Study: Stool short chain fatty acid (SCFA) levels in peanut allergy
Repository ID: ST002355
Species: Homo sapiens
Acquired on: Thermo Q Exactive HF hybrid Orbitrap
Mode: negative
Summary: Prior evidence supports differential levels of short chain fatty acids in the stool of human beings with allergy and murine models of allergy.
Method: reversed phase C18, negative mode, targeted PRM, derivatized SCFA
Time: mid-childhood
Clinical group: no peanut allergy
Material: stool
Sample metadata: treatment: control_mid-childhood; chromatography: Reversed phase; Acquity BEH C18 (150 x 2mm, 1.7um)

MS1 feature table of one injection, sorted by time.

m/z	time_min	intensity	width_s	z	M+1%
240.0449	7.63	1.5e4	4	-	-
205.8394	7.63	1.3e4	63	-	-
321.9429	7.63	8.3e3	24	-	-
366.1867	7.63	6.6e3	3	-	-
249.0303	7.63	5.0e3	9	-	-
235.9906	7.64	1.3e4	10	-	-
308.9074	7.64	5.6e3	22	-	-
290.8738	7.64	6.3e3	22	-	-
237.9076	7.64	5.2e3	16	-	-
166.0138	7.64	5.2e3	6	-	-
284.9322	7.65	5.6e3	25	-	-
182.9880	7.65	1.7e4	58	-	-
160.9348	7.65	9.7e3	25	-	-
289.0933	7.65	8.5e3	11	-	-
271.9022	7.65	5.6e3	5	-	-
334.8810	7.65	5.6e3	16	-	-
323.9386	7.65	5.2e3	24	-	-
230.8870	7.66	8.1e3	33	-	-
187.8731	7.66	5.0e3	10	-	-
234.1581	7.67	6.8e3	63	-	-
475.8604	7.67	5.6e3	22	-	-
216.9665	7.67	5.4e3	3	-	-
179.0708	7.67	5.1e3	4	-	-
171.1021	7.67	1.5e4	31	-	-
265.8902	7.67	1.5e4	64	-	-
488.8294	7.67	1.0e4	27	-	-
270.9488	7.67	5.8e3	4	-	-
254.9418	7.67	5.3e3	11	-	-
186.9335	7.68	6.2e3	56	-	-
384.8629	7.68	5.3e3	4	-	-
355.8557	7.68	5.2e3	16	-	-
179.0344	7.69	8.5e3	26	-	-
171.0194	7.69	6.5e3	10	-	-
343.8940	7.69	6.4e3	9	-	-
166.0139	7.69	5.2e3	3	-	-
420.8603	7.69	5.2e3	8	-	-
339.8850	7.69	8.1e3	38	-	-
183.9126	7.69	6.3e3	6	-	-
324.9430	7.69	5.7e3	7	-	-
242.8746	7.70	8.4e3	7	-	-
182.9211	7.70	7.5e3	3	-	-
388.9135	7.70	5.2e3	3	-	-
290.9495	7.70	5.0e3	8	-	-
370.8871	7.70	1.5e4	65	-	-
228.9941	7.70	1.5e4	51	-	-
199.8990	7.70	9.2e3	5	-	-
264.9096	7.70	5.4e3	23	-	-
339.9089	7.71	8.7e3	4	-	-
287.9130	7.71	5.9e3	20	-	-
354.8964	7.71	5.0e3	11	-	-
174.9137	7.71	2.3e4	8	-	-
235.8607	7.71	1.2e4	7	-	-
180.9288	7.71	1.1e4	5	-	-
209.9350	7.71	1.2e4	65	-	-
421.8427	7.72	5.3e3	10	-	-
187.8883	7.72	5.3e3	9	-	-
292.0943	7.72	1.3e4	3	-	-
453.9271	7.72	5.1e3	15	-	-
287.0448	7.73	2.7e4	3	-	-
223.0283	7.73	1.7e4	3	-	-
222.0519	7.73	1.0e4	4	-	-
193.9318	7.73	6.4e3	32	-	-
333.8956	7.73	6.0e3	20	-	-
177.9516	7.73	5.3e3	12	-	-
266.0786	7.73	2.5e4	4	1	16
241.0390	7.73	2.0e4	3	-	-
339.9103	7.73	7.4e3	22	-	-
221.0760	7.74	1.8e4	4	-	-
300.0630	7.74	9.4e3	2	-	-
376.1632	7.74	8.1e3	2	-	-
263.8896	7.74	5.3e3	6	-	-
164.8957	7.74	5.0e3	4	-	-
174.9152	7.74	1.5e4	2	-	-
283.0687	7.74	1.4e4	3	-	-
205.0116	7.74	9.0e3	44	-	-
367.9070	7.74	8.7e3	27	-	-
420.2148	7.75	1.2e4	3	-	-
256.0497	7.75	7.8e3	5	-	-
199.8991	7.75	9.1e3	3	-	-
237.9561	7.75	5.1e3	3	-	-
403.1264	7.76	6.3e3	2	-	-
294.9820	7.76	5.3e3	2	-	-
267.8871	7.76	5.0e3	22	-	-
278.0785	7.76	5.2e3	3	-	-
193.9263	7.76	5.1e3	26	-	-
261.0383	7.76	5.1e3	2	-	-
434.1939	7.77	1.9e4	2	1	25
193.0502	7.77	1.6e4	4	-	-
364.1421	7.77	1.3e4	2	-	-
199.8991	7.77	8.9e3	1	-	-
497.1898	7.77	7.2e3	3	-	-
215.0096	7.78	2.4e4	2	-	-
470.1706	7.78	7.4e3	2	-	-
173.1178	7.78	5.4e3	17	-	-
245.1606	7.79	6.6e3	21	-	-
199.8991	7.79	9.3e3	1	-	-
256.9374	7.79	5.2e3	8	-	-
436.8777	7.80	1.5e4	66	-	-
294.9850	7.80	9.7e3	1	-	-
228.9635	7.80	6.3e3	41	-	-
204.9366	7.80	5.5e3	28	-	-
298.8877	7.80	5.4e3	27	-	-
185.9683	7.81	5.3e3	2	-	-
352.0591	7.81	1.1e4	3	-	-
293.1260	7.81	7.0e3	6	-	-
492.1685	7.81	5.9e3	3	-	-
429.1727	7.81	2.3e4	3	1	24
347.0672	7.81	1.9e4	3	-	-
365.1781	7.81	1.7e4	2	-	-
309.8568	7.81	1.0e4	49	-	-
199.8992	7.81	9.2e3	3	-	-
320.0481	7.81	7.1e3	2	-	-
216.9370	7.81	6.4e3	11	-	-
366.1465	7.81	6.4e3	2	-	-
170.8703	7.81	6.1e3	24	-	-
162.8384	7.81	5.6e3	3	-	-
388.0745	7.81	5.4e3	3	-	-
426.1541	7.82	9.3e3	2	-	-
338.1593	7.82	8.6e3	3	-	-
428.1650	7.82	5.5e3	2	-	-
380.9624	7.82	5.3e3	2	-	-
268.8688	7.82	5.7e3	24	-	-
205.9355	7.83	3.5e4	1	-	-
320.0867	7.83	2.2e4	3	1	21
348.9902	7.83	1.5e4	3	-	-
301.1761	7.83	1.3e4	3	-	-
288.0761	7.83	1.2e4	4	-	-
429.1957	7.83	6.6e3	3	-	-
315.0951	7.83	3.3e4	3	1	13
189.1127	7.83	1.1e4	24	-	-
350.9879	7.83	9.0e3	3	-	-
321.1208	7.84	9.7e3	3	-	-
415.8672	7.84	6.1e3	16	-	-
164.8952	7.86	5.0e3	7	-	-
180.9289	7.86	1.1e4	15	-	-
174.9980	7.86	9.7e3	5	-	-
308.1448	7.87	2.1e4	3	-	-
355.8556	7.87	5.4e3	3	-	-
316.0709	7.87	6.6e3	2	-	-
205.9355	7.88	3.3e4	1	-	-
343.0899	7.88	1.8e4	3	-	-
286.0795	7.88	1.6e4	3	-	-
313.0986	7.88	3.4e4	3	1	11
280.9385	7.88	5.3e3	15	-	-
297.1533	7.89	8.3e3	18	-	-
181.0155	7.90	1.1e4	6	-	-
322.9984	7.90	5.5e3	3	-	-
293.0896	7.90	2.0e4	3	-	-
223.0950	7.90	1.6e4	7	-	-
235.9900	7.90	1.3e4	6	-	-
310.0798	7.90	9.7e3	2	-	-
174.9157	7.90	9.1e3	2	-	-
235.8637	7.90	5.5e3	2	-	-
294.9856	7.90	9.5e3	12	-	-
283.0607	7.90	5.4e3	2	-	-
295.8821	7.90	5.1e3	10	-	-
247.0838	7.91	2.6e4	3	1	16
199.8991	7.91	8.2e3	4	-	-
398.1840	7.91	5.8e3	2	-	-
322.8871	7.92	1.8e4	66	-	-
189.0528	7.92	5.0e3	6	-	-
321.0667	7.93	3.5e4	3	1	17
262.9120	7.93	2.9e4	67	-	-
399.9203	7.93	1.6e4	66	-	-
382.1455	7.93	8.5e3	3	-	-
283.9472	7.93	5.8e3	6	-	-
301.9185	7.93	1.9e4	65	-	-
175.9927	7.94	1.0e4	3	-	-
328.9479	7.94	7.0e3	3	-	-
171.0194	7.94	6.1e3	8	-	-
481.8773	7.94	5.7e3	32	-	-
166.0139	7.94	5.5e3	12	-	-
350.0131	7.94	5.4e3	11	-	-
469.1875	7.94	1.9e4	3	1	27
223.0915	7.94	1.8e4	3	-	-
184.0246	7.94	1.5e4	3	-	-
222.0853	7.94	5.4e3	2	-	-
338.0095	7.94	5.3e3	3	-	-
267.8871	7.94	5.1e3	7	-	-
215.0097	7.94	2.9e4	1	-	-
173.9958	7.94	2.6e4	4	-	-
220.0726	7.94	2.0e4	4	-	-
266.9481	7.94	1.7e4	3	-	-
206.0068	7.94	1.6e4	3	-	-
242.0339	7.94	8.4e3	3	-	-
311.1691	7.94	7.9e3	24	-	-
329.8389	7.94	7.8e3	15	-	-
286.0837	7.94	7.7e3	3	-	-
199.8991	7.94	7.1e3	2	-	-
369.1746	7.95	1.6e4	3	-	-
183.9126	7.95	5.7e3	6	-	-
254.9267	7.95	5.0e3	4	-	-
316.9065	7.95	5.0e3	7	-	-
266.1150	7.96	5.1e3	2	-	-
413.2011	7.96	1.1e4	3	-	-
261.8927	7.96	7.2e3	9	-	-
429.8602	7.96	1.0e4	63	-	-
199.8988	7.96	7.5e3	2	-	-
303.9324	7.96	5.3e3	3	-	-
306.1100	7.97	5.9e3	2	-	-
218.9702	7.97	6.3e3	5	-	-
207.8774	7.97	5.8e3	21	-	-
189.9207	7.98	9.9e3	33	-	-
415.8672	7.98	5.7e3	2	-	-
229.0718	7.98	5.7e3	7	-	-
482.8780	7.98	6.1e3	10	-	-
170.8703	7.98	5.8e3	1	-	-
157.0862	7.98	5.5e3	5	-	-
333.8956	7.98	5.5e3	10	-	-
290.9495	7.98	5.1e3	10	-	-
163.8967	7.99	2.8e4	32	-	-
234.9342	7.99	7.3e3	3	-	-
324.8592	7.99	5.9e3	11	-	-
187.8883	7.99	5.4e3	7	-	-
185.0062	7.99	5.1e3	11	-	-
185.0814	7.99	2.1e4	5	-	-
190.9468	7.99	1.3e4	28	-	-
369.8612	7.99	1.2e4	64	-	-
458.2054	7.99	8.1e3	2	-	-
253.0695	7.99	7.6e3	3	-	-
407.8727	7.99	8.4e3	12	-	-
222.8860	7.99	6.4e3	4	-	-
377.8444	7.99	5.7e3	8	-	-
301.0309	7.99	5.4e3	17	-	-
165.8937	8.00	1.0e4	37	-	-
392.8702	8.00	7.4e3	59	-	-
453.9271	8.00	6.9e3	2	-	-
239.1289	8.00	5.6e3	16	-	-
411.8554	8.00	5.1e3	15	-	-
248.0678	8.00	1.5e4	2	-	-
403.8790	8.00	1.2e4	27	-	-
376.1520	8.00	1.0e4	2	-	-
171.9464	8.00	8.0e3	32	-	-
361.1511	8.00	5.8e3	2	-	-
300.9196	8.00	5.5e3	5	-	-
363.8892	8.01	5.3e3	2	-	-
460.8575	8.01	5.2e3	7	-	-
219.9499	8.01	1.5e4	32	-	-
363.0953	8.01	1.2e4	3	-	-
287.9059	8.01	9.0e3	64	-	-
249.9192	8.01	7.1e3	63	-	-
207.9758	8.01	6.6e3	15	-	-
198.0404	8.01	6.4e3	1	-	-
323.9007	8.01	6.3e3	61	-	-
231.9555	8.01	5.5e3	37	-	-
261.8512	8.02	1.5e4	41	-	-
346.1049	8.02	1.3e4	2	-	-
174.9259	8.02	8.7e3	10	-	-
210.0405	8.02	8.6e3	4	-	-
339.9120	8.02	8.3e3	15	-	-
242.8754	8.02	7.9e3	15	-	-
361.8727	8.03	2.0e4	67	-	-
309.1398	8.03	1.2e4	2	-	-
349.9725	8.03	2.4e4	2	-	-
257.9192	8.03	1.6e4	10	-	-
282.9367	8.04	2.2e4	14	-	-
176.9515	8.05	2.7e4	17	-	-
209.1120	8.06	2.8e4	4	-	-
371.0385	8.06	3.3e4	4	-	-
289.1002	8.06	2.9e4	5	-	-
317.0039	8.06	2.8e4	6	-	-
171.0268	8.07	3.4e4	73	-	-
225.5721	8.07	2.8e4	4	-	-
174.9140	8.08	2.6e4	14	-	-
223.0858	8.09	3.5e4	4	-	-
420.9073	8.09	2.5e4	2	-	-
290.0763	8.09	2.2e4	2	-	-
345.9022	8.09	2.2e4	4	-	-
282.9366	8.10	2.0e4	3	-	-
308.9166	8.11	1.9e4	5	-	-
248.0678	8.11	1.9e4	2	-	-
168.0295	8.11	1.5e4	2	-	-
170.9848	8.11	1.5e4	3	-	-
174.9976	8.11	1.4e4	2	-	-
447.9098	8.11	1.2e4	2	-	-
488.8292	8.11	8.3e3	2	-	-
202.9607	8.11	8.3e3	2	-	-
178.8147	8.11	1.9e4	2	-	-
283.9135	8.11	1.8e4	4	-	-
308.1256	8.11	1.7e4	3	-	-
226.9177	8.11	1.6e4	4	-	-
215.8684	8.11	1.6e4	3	-	-
330.8996	8.11	1.4e4	3	-	-
288.9368	8.11	1.3e4	2	-	-
241.8826	8.11	1.1e4	2	-	-
162.0189	8.11	1.1e4	3	-	-
200.9329	8.11	8.2e3	2	-	-
252.9036	8.12	3.6e4	47	-	-
252.9164	8.12	2.6e4	68	-	-
301.9184	8.12	1.7e4	3	-	-
320.8913	8.12	1.2e4	2	-	-
248.9189	8.12	1.2e4	2	-	-
273.9187	8.12	8.0e3	2	-	-
318.8752	8.12	6.6e3	1	-	-
405.8769	8.12	6.1e3	1	-	-
322.8871	8.12	1.7e4	4	-	-
395.9089	8.12	1.6e4	4	-	-
294.8853	8.12	1.2e4	2	-	-
160.9347	8.12	8.1e3	2	-	-
159.8930	8.12	7.0e3	1	-	-
208.9323	8.13	2.3e4	26	-	-
271.9213	8.13	2.2e4	3	-	-
163.8966	8.13	2.1e4	3	-	-
219.9502	8.13	1.6e4	2	-	-
215.0095	8.13	1.6e4	2	-	-
190.9468	8.13	1.4e4	3	-	-
307.8908	8.13	1.3e4	3	-	-
292.1285	8.13	1.2e4	2	-	-
314.8744	8.13	1.2e4	3	-	-
174.8865	8.13	1.2e4	3	-	-
311.1690	8.13	1.0e4	2	-	-
191.9313	8.13	7.4e3	1	-	-
458.2056	8.13	7.1e3	2	-	-
433.8716	8.13	3.0e4	5	-	-
374.9070	8.13	2.7e4	4	-	-
265.1092	8.13	2.3e4	3	-	-
302.8995	8.13	2.3e4	4	-	-
361.8727	8.13	2.0e4	5	-	-
305.9179	8.13	1.3e4	2	-	-
240.9109	8.13	1.3e4	1	-	-
246.9652	8.13	1.0e4	2	-	-
279.9550	8.13	1.0e4	2	-	-
321.9043	8.13	9.3e3	2	-	-
373.9056	8.13	9.0e3	2	-	-
417.1170	8.13	2.5e4	2	-	-
275.8798	8.13	2.4e4	3	-	-
297.9010	8.13	2.1e4	4	-	-
362.1726	8.13	1.9e4	3	-	-
259.9095	8.13	1.6e4	2	-	-
235.8626	8.13	1.1e4	1	-	-
390.8748	8.13	9.9e3	3	-	-
250.8876	8.13	9.4e3	2	-	-
181.9169	8.13	8.5e3	2	-	-
292.0346	8.14	3.3e4	4	-	-
262.9120	8.14	2.9e4	5	-	-
181.9314	8.14	1.8e4	4	-	-
173.0813	8.14	1.4e4	2	-	-
267.1063	8.14	1.2e4	2	-	-
248.8872	8.14	1.1e4	2	-	-
277.8770	8.14	1.1e4	2	-	-
162.8927	8.14	8.7e3	2	-	-
182.8996	8.14	8.0e3	1	-	-
152.9247	8.14	7.3e3	2	-	-
444.1281	8.14	3.2e4	2	-	-
240.9288	8.14	3.2e4	70	-	-
294.9534	8.14	1.9e4	4	-	-
196.9466	8.14	1.2e4	1	-	-
212.0199	8.14	1.2e4	1	-	-
366.9312	8.14	1.0e4	1	-	-
201.9059	8.14	6.9e3	2	-	-
282.9498	8.15	1.4e4	2	-	-
186.9290	8.15	2.9e4	6	-	-
174.9147	8.15	2.4e4	2	-	-
290.1076	8.15	1.9e4	2	-	-
180.8991	8.16	2.2e4	5	-	-
264.0628	8.16	3.6e4	3	-	-
225.5721	8.16	2.6e4	1	-	-
371.0386	8.16	2.4e4	1	-	-
351.9696	8.16	1.7e4	1	-	-
154.9897	8.16	1.6e4	3	-	-
289.1003	8.17	3.0e4	6	-	-
309.1400	8.17	2.5e4	3	-	-
174.9961	8.17	2.5e4	8	-	-
244.9477	8.17	2.1e4	17	-	-
320.8865	8.17	2.1e4	5	-	-
312.1729	8.17	1.9e4	3	-	-
340.1037	8.18	3.6e4	6	-	-
264.0784	8.18	3.4e4	2	-	-
304.1430	8.18	2.5e4	4	-	-
329.1551	8.18	2.5e4	3	-	-
385.9394	8.18	1.7e4	7	-	-
246.9366	8.18	3.3e4	8	-	-
317.9515	8.18	3.0e4	16	-	-
395.0204	8.18	3.0e4	5	-	-
366.0356	8.18	2.8e4	2	-	-
443.8661	8.18	2.7e4	9	-	-
301.1236	8.19	3.1e4	4	-	-
325.9935	8.19	2.9e4	6	-	-
286.0877	8.19	2.7e4	4	-	-
209.1120	8.19	2.6e4	5	-	-
361.9984	8.19	2.5e4	5	-	-
330.8995	8.19	1.9e4	63	-	-
196.9406	8.20	3.0e4	5	-	-
349.9724	8.20	2.8e4	5	-	-
486.1775	8.20	2.9e4	3	-	-
471.0886	8.21	3.1e4	2	-	-
367.0112	8.21	3.1e4	4	-	-
172.9365	8.21	2.8e4	34	-	-
434.9987	8.22	3.6e4	5	-	-
403.8790	8.22	1.6e4	2	-	-
475.2685	8.23	2.3e4	2	-	-
288.9536	8.23	1.7e4	3	-	-
461.1627	8.23	1.5e4	2	-	-
154.9897	8.23	1.3e4	34	-	-
210.0404	8.23	1.2e4	2	-	-
181.0156	8.23	1.0e4	2	-	-
436.8776	8.23	1.8e4	61	-	-
294.8854	8.23	1.1e4	59	-	-
182.9880	8.23	1.0e4	17	-	-
250.1449	8.24	1.1e4	1	-	-
